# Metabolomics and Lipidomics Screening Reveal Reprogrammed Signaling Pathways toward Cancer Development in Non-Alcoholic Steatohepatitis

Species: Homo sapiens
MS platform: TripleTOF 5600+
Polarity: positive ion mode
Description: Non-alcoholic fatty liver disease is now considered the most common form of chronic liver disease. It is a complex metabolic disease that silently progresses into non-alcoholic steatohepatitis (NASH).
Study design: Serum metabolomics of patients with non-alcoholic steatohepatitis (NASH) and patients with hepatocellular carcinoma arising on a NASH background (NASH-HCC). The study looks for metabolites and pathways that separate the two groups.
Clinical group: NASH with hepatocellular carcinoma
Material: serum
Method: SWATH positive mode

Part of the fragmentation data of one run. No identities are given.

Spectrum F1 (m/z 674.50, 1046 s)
227.2029 0.20
341.0172 0.17
429.0957 0.24
475.2211 0.15
518.3322 0.10
530.2110 0.25
534.2970 0.94
535.3038 0.26
536.3074 0.20
614.1960 0.13
615.1774 0.11
616.1805 1.00
617.1761 0.42
618.1826 0.11
651.4463 0.10
653.4136 0.11
654.1404 0.30
655.3648 0.12
659.1757 0.10
663.4201 0.11
666.9329 0.14
669.4538 0.11

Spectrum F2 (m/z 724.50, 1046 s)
184.0750 0.25
227.1998 0.14
475.2303 0.20
518.3282 0.18
534.2999 1.00
535.3032 0.32
536.2943 0.21
616.1725 0.18
662.4230 0.16
701.3965 0.19
701.5665 0.52
702.3811 0.21
704.4713 0.18
705.4727 0.14
709.4771 0.14
711.3972 0.14
712.4280 0.17
717.3671 0.18
719.4721 0.20
720.3771 0.16
721.4343 0.20
722.3698 0.14

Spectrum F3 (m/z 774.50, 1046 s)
281.0482 0.08
475.2276 0.17
503.1190 0.08
518.3197 0.24
519.3369 0.08
534.2977 1.00
535.2997 0.32
536.3075 0.08
616.1729 0.14
751.4611 0.12
753.4665 0.53
754.4803 0.25
756.0942 0.18
757.3668 0.13
758.0889 0.12
758.2151 0.35
759.2045 0.22
760.2100 0.26
760.4725 0.09
762.5354 0.09
767.4508 0.22
769.4227 0.09

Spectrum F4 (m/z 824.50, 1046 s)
475.2272 0.10
518.3260 0.39
519.3355 0.10
530.2079 0.06
534.2991 1.00
535.2992 0.31
537.2984 0.06
616.1893 0.06
783.3227 0.06
805.5139 0.05
806.5650 0.05
810.5291 0.06
811.4470 0.06
812.5027 0.11
813.4783 0.05
816.0531 0.07
817.3502 0.06
818.1054 0.05
818.3634 0.32
818.5452 0.06
819.3668 0.16
820.4510 0.06

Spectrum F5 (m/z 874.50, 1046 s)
475.2206 0.14
496.3398 0.09
518.3185 0.26
530.2067 0.10
534.2965 1.00
535.2979 0.22
536.2971 0.14
584.2738 0.08
616.1815 0.16
834.5546 0.07
851.4783 0.09
854.5026 0.07
856.5720 0.08
859.4360 0.07
860.4133 0.11
862.5747 0.06
863.5086 0.07
866.4512 0.06
867.3909 0.06
868.5057 0.08
869.4828 0.11
871.5269 0.12

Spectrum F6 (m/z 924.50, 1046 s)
475.2256 0.07
496.3427 0.20
497.3404 0.08
518.3234 0.20
519.3273 0.06
534.3010 1.00
535.3065 0.29
536.2995 0.09
608.2339 0.08
616.1830 0.06
868.2521 0.06
901.8853 0.10
905.4884 0.08
905.9658 0.09
911.3337 0.07
911.9506 0.08
912.4490 0.08
917.5616 0.06
918.5715 0.06
920.5266 0.06
921.4993 0.09
922.0186 0.06

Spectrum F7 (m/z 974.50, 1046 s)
475.2276 0.07
476.2287 0.05
496.3398 0.40
497.3496 0.16
518.3228 0.32
519.3296 0.07
534.2983 1.00
535.3098 0.28
536.3026 0.15
676.4031 0.05
952.3473 0.06
952.5914 0.04
953.4553 0.08
955.4855 0.05
956.1660 0.05
956.5007 0.04
957.5920 0.06
963.4771 0.07
964.4520 0.04
966.3908 0.05
967.5554 0.05
967.7014 0.04

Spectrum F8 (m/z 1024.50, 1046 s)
475.2233 0.12
496.3452 0.05
518.3245 0.29
519.3369 0.09
534.2991 1.00
535.3030 0.31
536.3037 0.15
617.1775 0.06
1001.3683 0.05
1001.5762 0.05
1003.4090 0.07
1004.1767 0.05
1004.6224 0.07
1005.5732 0.05
1009.5487 0.06
1013.6554 0.81
1014.6642 0.51
1015.6633 0.20
1016.6763 0.09
1017.6882 0.08
1018.3566 0.08
1021.9630 0.10

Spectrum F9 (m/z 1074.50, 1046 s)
475.2274 0.09
496.3382 0.06
518.3171 0.19
534.2956 1.00
535.2986 0.32
536.2944 0.14
1052.5723 0.11
1053.4960 0.13
1053.5896 0.06
1054.6180 0.05
1056.6672 0.10
1057.7937 0.08
1059.5588 0.07
1059.7135 0.07
1062.6460 0.06
1064.1855 0.06
1064.8704 0.08
1068.6925 0.06
1069.2697 0.07
1069.4702 0.08
1069.7521 0.06
1071.6039 0.10

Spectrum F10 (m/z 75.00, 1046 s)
53.0012 0.07
53.0384 0.06
56.0491 0.03
57.0327 0.02
58.0439 0.02
58.0662 0.02
58.9946 0.02
59.0489 1.00
60.0514 0.09
60.0802 0.08
61.0314 0.17
63.9959 0.03
69.0439 0.33
70.0651 0.09
72.0807 0.07
73.0636 0.03

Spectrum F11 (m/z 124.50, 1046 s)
58.0315 0.08
58.0661 0.97
59.0498 0.53
59.0737 0.30
65.0395 0.31
70.0675 0.10
72.0817 0.20
73.0664 0.14
77.0398 0.14
78.0393 0.08
91.0548 0.17
93.0356 0.09
93.0578 0.19
95.0408 0.08
106.0719 0.09
114.0915 0.09
118.0858 1.00
119.0893 0.12
120.0782 0.11
121.0287 0.29
121.0939 0.11
122.0972 0.12

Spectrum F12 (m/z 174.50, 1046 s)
55.0565 0.19
77.0395 0.18
91.0544 0.22
107.0508 0.30
121.0318 0.29
131.0875 0.18
132.0809 0.22
133.0685 0.19
135.0451 0.43
135.1070 0.33
142.0637 0.18
143.0770 0.21
144.0736 0.18
149.0253 0.87
156.0829 0.29
157.0876 0.20
158.0972 0.23
158.1558 1.00
161.1015 0.20
162.1157 0.25
163.0383 0.29
172.1056 0.25

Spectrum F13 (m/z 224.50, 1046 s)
69.0705 0.16
73.0666 0.27
77.0399 0.19
91.0568 0.21
93.0719 0.32
99.0096 0.19
117.0714 0.15
129.0711 0.19
133.1015 0.18
141.0036 0.18
145.1029 0.25
149.0247 0.74
159.0678 0.37
165.0583 0.27
177.1262 0.16
205.1593 1.00
206.1646 0.19
207.0354 0.25
207.1687 0.25
217.1059 0.16
219.1769 0.18
220.1838 0.46

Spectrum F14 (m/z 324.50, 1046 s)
58.0644 0.06
69.0682 0.02
91.0535 0.23
95.0856 0.03
98.9832 0.03
155.0706 0.03
212.2373 0.19
213.2407 0.03
229.1817 0.02
261.2124 0.02
279.2361 0.03
293.2119 0.06
294.2136 0.03
295.2220 0.03
303.2353 0.02
304.3011 1.00
305.1492 0.03
305.3031 0.28
306.3097 0.03
307.2427 0.02
311.2236 0.04
314.3393 0.04

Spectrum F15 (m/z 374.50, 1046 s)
59.0498 0.15
85.0294 0.32
105.0706 0.41
129.0549 0.18
149.0226 1.00
167.0320 0.21
249.1124 0.25
279.1625 0.17
290.2453 0.14
296.2945 0.89
299.2376 0.15
349.2667 0.22
351.2099 0.46
355.0739 0.23
365.2953 0.16
366.3164 0.23
367.1894 0.76
368.2982 0.15
369.1745 0.49
371.0996 0.14
371.2298 0.18
371.3168 0.18

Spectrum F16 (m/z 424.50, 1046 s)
105.0710 0.87
113.0608 0.29
179.1075 0.37
185.1176 0.20
247.1355 0.22
277.2187 0.23
397.3117 0.56
398.3091 0.19
403.2047 0.28
405.1455 1.00
406.1456 0.21
406.2652 0.23
407.1337 0.77
408.1303 0.21
408.2404 0.24
409.2696 0.20
411.2511 0.24
411.3199 0.33
415.3203 0.53
421.2300 0.18
421.3224 0.19
422.3419 0.21

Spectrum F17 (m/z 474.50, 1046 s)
60.0818 0.03
86.0971 0.07
104.1080 0.40
105.1119 0.05
125.0018 0.10
166.0642 0.05
184.0744 1.00
185.0777 0.27
186.0801 0.05
258.1133 0.08
313.2768 0.23
314.2802 0.07
341.0175 0.02
419.2563 0.05
436.2833 0.03
445.1228 0.02
454.2964 0.07
455.3051 0.02

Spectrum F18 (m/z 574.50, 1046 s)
104.1074 0.14
184.0746 0.38
339.2906 0.09
403.1500 0.08
459.2509 0.16
460.2505 0.08
496.3390 1.00
497.3481 0.25
518.3196 0.51
519.3237 0.13
525.2330 0.08
534.2891 0.31
535.3031 0.11
558.2943 0.35
559.2981 0.16
559.4760 0.13
560.4621 0.08
564.3284 0.08
568.3398 0.12
569.3401 0.12
570.3542 0.93
571.3525 0.48

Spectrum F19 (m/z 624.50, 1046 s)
104.1094 0.06
221.0804 0.08
355.0693 0.22
356.0690 0.11
475.2238 0.16
496.3383 0.10
518.3205 0.11
534.2952 1.00
535.3008 0.38
536.2947 0.16
608.2252 0.20
608.3063 0.08
609.3089 0.07
610.1811 0.49
611.1851 0.30
612.1824 0.23
613.1857 0.09
613.4125 0.09
614.1732 0.10
616.1781 0.69
617.1771 0.30
618.1911 0.08

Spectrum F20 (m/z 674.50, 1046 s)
184.0748 0.08
227.2028 0.06
295.1044 0.06
341.0178 0.06
429.0858 0.11
475.2289 0.18
518.3217 0.10
534.2995 1.00
535.3000 0.34
536.2997 0.13
537.3052 0.06
610.1612 0.07
614.1895 0.06
616.1763 0.45
617.1852 0.18
654.1402 0.15
657.3447 0.08
659.3587 0.06
660.4838 0.08
663.4138 0.09
668.1768 0.06
668.3721 0.06

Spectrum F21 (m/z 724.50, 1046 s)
184.0757 0.13
459.2599 0.07
475.2182 0.13
518.3224 0.19
534.2992 1.00
535.3030 0.26
536.2970 0.12
655.1390 0.10
673.1434 0.08
688.4849 0.08
701.1644 0.07
701.4529 0.10
701.5655 0.19
702.5566 0.13
708.4438 0.09
709.1744 0.09
709.3649 0.10
711.4362 0.08
715.5219 0.09
718.4996 0.09
719.4763 0.09
721.4263 0.08

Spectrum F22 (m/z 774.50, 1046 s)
475.2176 0.11
496.3383 0.10
518.3188 0.33
519.3257 0.07
520.3187 0.04
534.2926 1.00
535.2963 0.25
536.2928 0.13
616.1724 0.04
753.4732 0.16
754.4774 0.11
755.4070 0.04
755.4919 0.04
758.2166 0.11
759.2280 0.12
760.2101 0.13
760.5067 0.05
761.4948 0.04
763.4277 0.05
767.4689 0.06
769.4619 0.06
770.5358 0.05

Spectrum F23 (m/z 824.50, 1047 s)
104.1047 0.04
459.2517 0.05
475.2195 0.13
496.3391 0.03
497.3374 0.04
518.3217 0.45
519.3211 0.16
534.2953 1.00
535.2963 0.44
536.3013 0.13
537.2949 0.04
729.3071 0.04
783.3162 0.05
804.5865 0.06
810.5944 0.03
813.5066 0.04
814.5370 0.07
815.4271 0.04
818.3562 0.13
819.3615 0.09
820.1815 0.04
822.4236 0.05

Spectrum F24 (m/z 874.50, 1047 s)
475.2197 0.09
496.3385 0.11
497.3611 0.04
518.3219 0.27
519.3287 0.06
534.2979 1.00
535.2977 0.35
536.2936 0.12
537.2960 0.03
850.4846 0.03
852.3677 0.04
853.4525 0.03
853.5722 0.03
857.4980 0.04
859.4424 0.04
860.5261 0.05
863.4615 0.03
866.4971 0.06
867.4680 0.05
868.5179 0.04
871.4908 0.03
872.0104 0.03

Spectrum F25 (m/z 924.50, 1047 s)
475.2292 0.07
496.3400 0.43
497.3400 0.06
518.3257 0.32
519.3315 0.10
534.3000 1.00
535.3050 0.27
536.2985 0.12
537.2986 0.04
608.2313 0.04
903.4919 0.10
903.9651 0.03
905.9658 0.08
907.2939 0.03
907.9554 0.05
910.4885 0.05
914.5295 0.08
915.5076 0.04
916.5317 0.05
918.5636 0.03
921.4969 0.08
922.0142 0.04

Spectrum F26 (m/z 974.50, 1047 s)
184.0737 0.04
459.2503 0.04
475.2218 0.07
478.3260 0.06
479.3419 0.04
496.3403 0.95
497.3457 0.34
498.3494 0.08
518.3215 0.36
519.3239 0.08
520.3301 0.03
534.2954 1.00
535.2981 0.36
536.2990 0.20
537.2913 0.04
599.4360 0.07
950.6105 0.07
951.6439 0.06
954.0060 0.03
961.9252 0.04
969.3649 0.03
971.6334 0.05

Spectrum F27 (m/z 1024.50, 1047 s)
475.2220 0.04
496.3415 0.04
518.3224 0.22
519.3223 0.07
520.3352 0.02
534.2959 0.70
535.3008 0.25
536.2928 0.10
1000.6203 0.02
1002.6754 0.03
1003.1580 0.05
1003.6613 0.04
1004.1512 0.03
1004.6708 0.02
1013.6535 1.00
1014.6558 0.55
1015.6626 0.27
1016.6630 0.08
1017.6368 0.02
1020.5327 0.02

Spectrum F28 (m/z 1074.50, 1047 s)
475.2155 0.04
496.3361 0.08
518.3158 0.17
519.3152 0.08
534.2933 1.00
535.2988 0.36
536.3008 0.10
568.3254 0.04
1013.6515 0.09
1053.6343 0.04
1054.6213 0.05
1055.5298 0.05
1055.7374 0.04
1056.6235 0.05
1062.5933 0.04
1063.6555 0.07
1064.5464 0.04
1065.2192 0.04
1065.6691 0.07
1069.4576 0.05
1070.7328 0.05
1072.6014 0.05

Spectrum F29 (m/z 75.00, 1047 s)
50.0160 0.03
51.0240 0.04
53.0025 0.11
53.0369 0.09
54.0015 0.03
55.0537 0.03
56.0520 0.03
57.0327 0.02
58.0274 0.05
58.0676 0.03
59.0488 1.00
60.0471 0.07
60.0798 0.03
61.0286 0.09
61.0397 0.08
69.0440 0.19
70.0665 0.03
72.0418 0.04
72.0800 0.05
73.0624 0.03

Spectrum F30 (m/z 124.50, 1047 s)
55.0554 0.07
57.0679 0.08
58.0665 0.58
59.0500 0.52
59.0730 0.15
65.0400 0.16
69.0709 0.07
72.0815 0.12
73.0657 0.26
77.0396 0.10
79.0561 0.08
91.0558 0.18
92.0496 0.07
106.0683 0.09
108.0830 0.12
109.0126 0.08
114.0907 0.17
115.0637 0.15
118.0882 1.00
120.0773 0.08
121.0319 0.14
122.0987 0.08

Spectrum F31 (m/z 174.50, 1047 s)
58.0664 0.19
59.0489 0.23
73.0649 0.39
105.0712 0.22
107.0488 0.20
117.0624 0.19
135.0443 0.57
135.1003 0.47
143.0859 0.27
149.0245 0.83
151.1178 0.22
152.1435 0.20
155.0976 0.25
158.0976 0.23
158.1554 1.00
159.0791 0.29
159.1559 0.17
162.1145 0.30
163.0406 0.33
163.1234 0.44
170.0977 0.26
171.1507 0.18

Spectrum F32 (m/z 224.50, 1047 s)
73.0659 0.15
77.0387 0.15
91.0548 0.24
93.0694 0.15
99.0090 0.16
129.0692 0.20
145.1019 0.17
149.0231 0.99
159.0627 0.44
165.0537 0.22
169.1029 0.16
177.0543 0.23
177.1254 0.16
203.1426 0.15
205.1589 1.00
206.1652 0.35
209.1491 0.14
210.1879 0.15
217.1088 0.26
219.1736 0.18
220.1812 0.45
222.1121 0.32

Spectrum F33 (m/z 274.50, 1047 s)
57.0699 0.03
121.0285 0.03
149.0223 1.00
150.0260 0.13
201.0420 0.03
205.0847 0.06
256.2970 0.13
257.3021 0.03
270.2853 0.02
270.3146 0.02

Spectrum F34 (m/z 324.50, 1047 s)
58.0639 0.04
91.0538 0.14
98.9841 0.02
112.8938 0.02
149.0246 0.03
155.0713 0.05
212.2367 0.16
213.2439 0.02
277.2172 0.04
283.1962 0.02
291.2053 0.04
293.2107 0.08
295.2293 0.03
304.3013 1.00
305.3049 0.22
306.3023 0.04
309.2380 0.02
311.2166 0.04
312.3336 0.04
314.3431 0.03
318.2734 0.03
319.1767 0.02

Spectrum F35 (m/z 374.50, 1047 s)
85.0296 0.41
105.0705 0.56
121.0656 0.26
129.0551 0.27
149.0249 1.00
167.0378 0.21
249.1107 0.21
267.0016 0.28
296.2949 0.84
297.2955 0.21
341.2617 0.28
351.2166 0.45
353.2388 0.31
354.2401 0.21
355.0733 0.48
365.2893 0.26
366.3061 0.26
367.1906 0.61
367.2487 0.23
369.1733 0.61
371.2417 0.26
371.3228 0.23

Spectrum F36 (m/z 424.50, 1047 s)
105.0709 0.88
113.0591 0.39
147.0774 0.26
149.0264 0.28
171.1294 0.26
179.1062 0.50
185.1170 0.39
255.2053 0.27
341.0301 0.29
386.1906 0.24
397.3135 0.54
403.2142 0.44
405.1453 1.00
407.1372 0.79
407.2712 0.30
408.1326 0.27
408.3179 0.25
409.2817 0.38
412.2569 0.27
415.3213 0.72
416.3219 0.24
422.1403 0.27

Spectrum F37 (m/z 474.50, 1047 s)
60.0822 0.03
86.0971 0.06
104.1077 0.47
105.1115 0.07
125.0004 0.10
166.0641 0.06
184.0735 1.00
185.0770 0.25
186.0775 0.04
258.1116 0.10
313.2750 0.23
314.2793 0.07
419.2563 0.07
454.2955 0.05

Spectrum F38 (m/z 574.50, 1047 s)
104.1082 0.10
184.0754 0.25
339.2915 0.04
459.2534 0.10
478.3289 0.05
496.3434 1.00
497.3476 0.34
498.3539 0.04
518.3237 0.31
519.3348 0.07
525.2402 0.04
534.2979 0.17
535.3022 0.04
550.6376 0.04
552.3507 0.05
554.3975 0.05
558.3019 0.09
559.3002 0.04
568.3469 0.05
569.3375 0.06
570.3595 0.30
571.3645 0.15

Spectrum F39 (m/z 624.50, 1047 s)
104.1075 0.08
221.0849 0.05
355.0690 0.18
356.0721 0.07
475.2240 0.21
476.2275 0.06
496.3376 0.15
518.3204 0.16
534.2960 1.00
535.2953 0.42
536.2917 0.13
603.3029 0.06
608.2274 0.15
608.2968 0.05
609.2296 0.05
610.1911 0.34
611.1791 0.21
612.1811 0.11
613.1841 0.06
614.1794 0.06
616.1771 0.47
617.1797 0.20

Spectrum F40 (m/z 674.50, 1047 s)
104.1060 0.05
184.0742 0.05
341.0150 0.06
429.0843 0.07
475.2227 0.18
476.2258 0.05
496.3389 0.06
518.3188 0.10
519.3229 0.07
534.2949 1.00
535.3004 0.30
536.2956 0.15
616.1791 0.35
617.1805 0.14
618.1891 0.05
653.3564 0.04
654.1291 0.07
655.3240 0.06
657.3571 0.05
658.3686 0.05
661.1608 0.04
666.1804 0.05

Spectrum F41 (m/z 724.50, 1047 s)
184.0749 0.12
459.2478 0.05
475.2245 0.11
496.3393 0.05
518.3257 0.14
534.2942 1.00
535.2963 0.21
536.2973 0.08
609.2092 0.05
611.1502 0.06
701.2819 0.06
701.3598 0.05
701.5703 0.12
702.5473 0.07
703.3922 0.09
705.4302 0.06
706.5412 0.04
708.3892 0.06
710.4203 0.06
711.4340 0.05
714.4074 0.07
715.5206 0.04

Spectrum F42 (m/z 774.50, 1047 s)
104.1063 0.05
459.2421 0.06
475.2218 0.12
476.2305 0.05
496.3441 0.05
518.3196 0.37
519.3245 0.11
534.2979 1.00
535.2961 0.41
536.2960 0.16
608.2401 0.07
750.4918 0.04
753.4811 0.16
754.4760 0.09
756.0810 0.05
757.4380 0.04
758.0861 0.07
758.2245 0.11
759.2403 0.04
760.0906 0.06
760.2111 0.08
762.5261 0.05

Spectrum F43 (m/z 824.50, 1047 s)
104.1085 0.04
475.2192 0.10
476.2292 0.02
496.3400 0.04
518.3205 0.39
519.3300 0.12
534.2972 1.00
535.3026 0.29
536.2958 0.11
537.3022 0.02
616.1815 0.02
801.4664 0.03
806.4803 0.02
807.9790 0.02
811.5284 0.03
812.5256 0.04
816.0630 0.04
816.5960 0.02
817.0414 0.03
818.3561 0.09
819.3876 0.07
822.4154 0.02

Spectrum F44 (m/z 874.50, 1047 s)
398.3216 0.02
475.2294 0.08
496.3440 0.12
497.3424 0.03
518.3269 0.20
519.3288 0.05
534.3005 1.00
535.3029 0.31
536.2982 0.12
608.2238 0.03
758.1102 0.04
852.4667 0.05
854.5449 0.02
856.5739 0.02
857.5087 0.03
858.0401 0.03
865.5223 0.02
867.4664 0.03
868.4662 0.02
869.5518 0.04
871.0015 0.02
872.5229 0.07

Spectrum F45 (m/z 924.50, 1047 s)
454.2975 0.04
475.2242 0.08
496.3401 0.42
497.3413 0.09
518.3212 0.23
519.3146 0.06
534.2960 1.00
535.3000 0.27
536.3003 0.11
558.2886 0.03
900.5042 0.04
901.4545 0.05
903.4214 0.05
903.9619 0.08
906.0061 0.03
906.4109 0.04
907.5714 0.04
910.4825 0.03
913.5137 0.03
915.4672 0.03
919.5164 0.04
920.5848 0.03

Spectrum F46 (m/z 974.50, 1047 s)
104.1064 0.03
184.0744 0.06
475.2223 0.04
478.3294 0.10
479.3334 0.04
494.7596 0.02
496.3406 1.00
497.3435 0.46
498.3472 0.09
510.3538 0.03
518.3209 0.19
519.3228 0.06
534.2950 0.70
535.3002 0.17
536.2942 0.09
537.2994 0.02
599.4402 0.12
600.4457 0.04
952.5512 0.02
970.6351 0.03
971.6111 0.03
972.6105 0.03

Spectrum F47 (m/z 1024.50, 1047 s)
475.2204 0.04
496.3376 0.05
518.3209 0.20
519.3254 0.06
520.3289 0.02
534.2952 0.62
535.3016 0.35
536.2980 0.12
537.2964 0.02
991.6656 0.03
1002.6631 0.05
1003.1548 0.05
1003.6624 0.05
1004.1713 0.03
1013.6547 1.00
1014.6559 0.58
1015.6609 0.22
1016.6545 0.09

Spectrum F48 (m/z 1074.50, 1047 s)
475.2273 0.08
496.3423 0.11
497.3468 0.04
518.3188 0.20
519.3281 0.06
534.2996 1.00
535.2994 0.30
536.3027 0.19
1013.6276 0.05
1014.6494 0.05
1029.6213 0.12
1050.6420 0.05
1053.6252 0.06
1054.5448 0.04
1054.6528 0.08
1055.6365 0.05
1057.6495 0.04
1063.6885 0.06
1064.6565 0.07
1065.7014 0.11
1071.6125 0.13
1072.6224 0.08

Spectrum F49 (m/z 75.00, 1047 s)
53.0013 0.15
53.0369 0.05
55.0507 0.04
56.0465 0.02
58.0635 0.13
59.0485 1.00
60.0449 0.08
60.0797 0.06
61.0396 0.13
69.0430 0.37
70.0608 0.05
72.0800 0.11
73.0662 0.04

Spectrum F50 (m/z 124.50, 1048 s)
58.0657 0.57
59.0493 0.56
59.0725 0.21
65.0382 0.26
67.0490 0.09
69.0695 0.11
70.0653 0.08
72.0804 0.22
73.0644 0.38
77.0384 0.15
81.0703 0.09
91.0552 0.14
93.0338 0.08
95.0859 0.08
107.0761 0.12
108.0800 0.11
114.0917 0.09
118.0879 1.00
119.0899 0.09
121.0318 0.18
121.0908 0.16
122.0993 0.11

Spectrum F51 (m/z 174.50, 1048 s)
73.0647 0.25
81.0704 0.23
91.0540 0.17
105.0698 0.17
121.0976 0.16
123.0808 0.16
125.0977 0.15
133.0699 0.17
135.0428 0.36
135.1097 0.25
149.0219 0.83
150.0269 0.19
150.1266 0.17
158.0974 0.17
158.1531 1.00
159.0804 0.16
162.1113 0.20
163.0376 0.47
163.1242 0.20
170.0964 0.27
171.1458 0.24
172.1110 0.21

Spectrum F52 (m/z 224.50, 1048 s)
57.0695 0.14
69.0701 0.14
91.0531 0.15
93.0699 0.15
109.1011 0.15
131.0862 0.14
141.0002 0.14
145.1003 0.17
149.0224 0.96
159.0639 0.24
165.0537 0.17
169.0901 0.13
173.0794 0.14
177.0560 0.20
177.1254 0.15
193.1230 0.15
205.1590 1.00
206.1589 0.21
207.1737 0.18
217.1074 0.14
220.1801 0.38
222.1071 0.20

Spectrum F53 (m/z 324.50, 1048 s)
58.0664 0.04
91.0548 0.16
133.0950 0.03
155.0701 0.06
207.1401 0.03
212.2377 0.18
259.1673 0.03
275.1988 0.04
277.2218 0.03
283.1872 0.04
291.1927 0.03
293.2130 0.08
294.2173 0.03
295.2295 0.07
304.3016 1.00
305.3050 0.26
307.2395 0.03
309.2332 0.04
311.2267 0.05
312.3311 0.05
313.2516 0.03
314.3465 0.03

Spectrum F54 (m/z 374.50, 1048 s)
73.0448 0.21
85.0273 0.20
105.0680 0.45
129.0529 0.29
145.1000 0.20
149.0234 1.00
199.9271 0.22
255.2163 0.19
266.9986 0.27
275.2589 0.23
296.2947 0.67
339.2551 0.24
351.2123 0.36
352.3192 0.18
355.0714 0.53
355.2021 0.18
356.0655 0.32
365.3082 0.39
367.1866 0.37
367.2574 0.29
369.1698 0.47
371.1016 0.24

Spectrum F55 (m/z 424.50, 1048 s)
105.0670 0.53
113.0579 0.33
179.1050 0.41
185.1179 0.38
221.0835 0.32
223.1313 0.26
277.2181 0.27
349.2736 0.24
397.3053 0.57
398.3240 0.30
402.2345 0.22
404.2604 0.31
405.1464 1.00
406.1524 0.28
407.1378 0.54
408.3247 0.28
409.2814 0.32
410.3166 0.33
415.3238 0.60
419.3151 0.43
421.2823 0.33
422.3200 0.34

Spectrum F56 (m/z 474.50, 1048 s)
60.0807 0.03
86.0960 0.07
104.1057 0.40
105.1099 0.07
124.9993 0.11
163.0163 0.02
166.0634 0.07
184.0723 1.00
185.0756 0.26
186.0775 0.05
258.1104 0.12
313.2747 0.24
314.2788 0.07
419.2570 0.08
420.2577 0.02
454.2942 0.03

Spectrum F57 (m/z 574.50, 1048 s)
104.1072 0.08
184.0742 0.19
459.2478 0.11
475.2202 0.04
478.3382 0.06
479.3377 0.03
496.3447 1.00
497.3485 0.32
498.3464 0.05
518.3239 0.24
519.3345 0.08
534.2974 0.15
535.3063 0.04
554.3880 0.04
555.3920 0.04
558.3018 0.05
559.3137 0.04
561.4786 0.03
564.3243 0.03
566.3080 0.03
570.3584 0.24
571.3591 0.10

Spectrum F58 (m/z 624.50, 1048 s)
104.1066 0.06
281.0557 0.04
355.0734 0.14
356.0719 0.04
475.2228 0.19
476.2334 0.05
496.3423 0.12
518.3251 0.13
534.3007 1.00
535.3040 0.29
536.2981 0.14
537.3041 0.04
602.2881 0.04
608.2347 0.13
608.3157 0.05
610.2003 0.32
611.1934 0.15
612.1821 0.09
614.1904 0.04
616.1793 0.31
617.1863 0.16
618.2599 0.05

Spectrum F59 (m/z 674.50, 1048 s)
104.1045 0.06
184.0701 0.05
227.1992 0.05
341.0179 0.04
429.0869 0.10
430.0894 0.04
475.2200 0.18
476.2301 0.06
477.2197 0.04
496.3376 0.05
518.3206 0.11
534.2941 1.00
535.2941 0.33
536.2922 0.17
616.1774 0.25
617.1769 0.10
619.1995 0.04
651.4210 0.05
653.4344 0.04
654.1288 0.05
666.1902 0.06
668.1924 0.04

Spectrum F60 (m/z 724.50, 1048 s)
104.1054 0.06
184.0741 0.09
475.2242 0.13
476.2236 0.07
496.3414 0.10
518.3220 0.19
534.2968 1.00
535.2969 0.30
536.2974 0.15
592.2612 0.04
609.2406 0.04
701.4722 0.05
701.5588 0.07
702.5569 0.04
703.3843 0.04
705.4504 0.06
708.1479 0.04
710.4028 0.05
712.4091 0.05
715.5347 0.08
716.5161 0.06
719.4826 0.04

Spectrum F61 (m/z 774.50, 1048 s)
104.1055 0.04
459.2504 0.06
475.2213 0.14
496.3443 0.09
518.3224 0.41
519.3270 0.10
534.2996 1.00
535.3027 0.37
536.3007 0.14
608.2422 0.04
753.4753 0.10
754.4769 0.07
756.0980 0.05
757.1166 0.05
758.2108 0.07
759.2278 0.06
760.1003 0.05
760.2259 0.05
766.5070 0.05
767.4962 0.06
768.4944 0.04
770.4740 0.05

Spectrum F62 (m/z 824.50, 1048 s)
104.1076 0.03
355.0777 0.02
459.2465 0.03
475.2239 0.11
496.3422 0.06
518.3214 0.36
519.3187 0.12
534.2975 1.00
535.3016 0.31
536.2946 0.13
537.3066 0.03
806.4417 0.02
807.5292 0.02
810.5209 0.03
812.5132 0.03
814.0547 0.02
818.3684 0.11
819.3663 0.04

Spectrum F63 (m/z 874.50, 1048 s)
475.2240 0.10
496.3400 0.16
497.3416 0.05
518.3237 0.17
519.3279 0.05
534.2961 1.00
535.3013 0.31
536.2963 0.17
537.2967 0.03
608.2181 0.04
850.5660 0.03
851.4641 0.03
852.5225 0.03
854.5433 0.03
859.3243 0.03
865.4706 0.03
867.5981 0.03
868.5939 0.03
869.5544 0.04
871.5168 0.03
871.9976 0.03
872.5176 0.03
